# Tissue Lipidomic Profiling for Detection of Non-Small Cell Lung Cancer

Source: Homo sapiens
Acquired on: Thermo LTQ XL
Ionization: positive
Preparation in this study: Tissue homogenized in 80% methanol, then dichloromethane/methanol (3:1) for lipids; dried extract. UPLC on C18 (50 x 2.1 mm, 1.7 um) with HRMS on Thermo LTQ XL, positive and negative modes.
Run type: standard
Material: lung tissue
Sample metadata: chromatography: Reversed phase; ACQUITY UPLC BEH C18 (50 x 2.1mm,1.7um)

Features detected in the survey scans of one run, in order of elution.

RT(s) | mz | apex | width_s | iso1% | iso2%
804 | 409.312 | 2.2e5 | 15 | - | -
804 | 399.236 | 2.0e5 | 39 | - | -
804 | 474.285 | 1.7e5 | 35 | - | -
804 | 687.201 | 1.4e5 | 12 | - | -
804 | 452.395 | 1.4e5 | 13 | - | -
805 | 922.290 | 1.9e5 | 28 | - | -
805 | 746.599 | 1.5e5 | 15 | - | -
806 | 859.251 | 3.7e5 | 5 | - | -
806 | 495.569 | 3.3e5 | 36 | - | -
806 | 710.517 | 2.1e5 | 14 | - | -
806 | 116.107 | 2.1e5 | 39 | - | -
806 | 386.399 | 2.1e5 | 21 | - | -
806 | 380.337 | 1.8e5 | 26 | - | -
806 | 867.514 | 1.7e5 | 11 | - | -
806 | 141.164 | 1.4e5 | 14 | - | -
807 | 306.116 | 4.6e5 | 18 | - | -
807 | 392.288 | 3.6e5 | 23 | - | -
807 | 727.566 | 3.1e5 | 19 | - | -
807 | 371.315 | 2.5e5 | 20 | - | -
807 | 732.631 | 2.3e5 | 20 | - | -
807 | 429.240 | 2.1e5 | 19 | - | -
807 | 387.107 | 1.7e5 | 28 | - | -
809 | 745.595 | 4.0e5 | 15 | - | -
809 | 771.613 | 3.9e5 | 18 | - | -
809 | 365.277 | 2.5e5 | 41 | - | -
809 | 441.298 | 2.4e5 | 35 | - | -
809 | 681.611 | 2.0e5 | 33 | - | -
809 | 113.060 | 1.5e5 | 13 | - | -
810 | 121.127 | 2.1e5 | 19 | - | -
810 | 312.326 | 1.7e5 | 25 | - | -
810 | 466.535 | 1.6e5 | 8 | - | -
811 | 693.613 | 4.4e5 | 29 | - | -
811 | 758.591 | 3.3e5 | 39 | - | -
811 | 648.628 | 3.1e5 | 13 | - | -
811 | 718.633 | 2.8e5 | 9 | - | -
811 | 528.499 | 2.8e5 | 29 | - | -
811 | 683.630 | 2.4e5 | 29 | - | -
811 | 703.413 | 2.3e5 | 18 | - | -
812 | 267.039 | 4.5e5 | 221 | - | -
812 | 614.887 | 2.4e5 | 48 | - | -
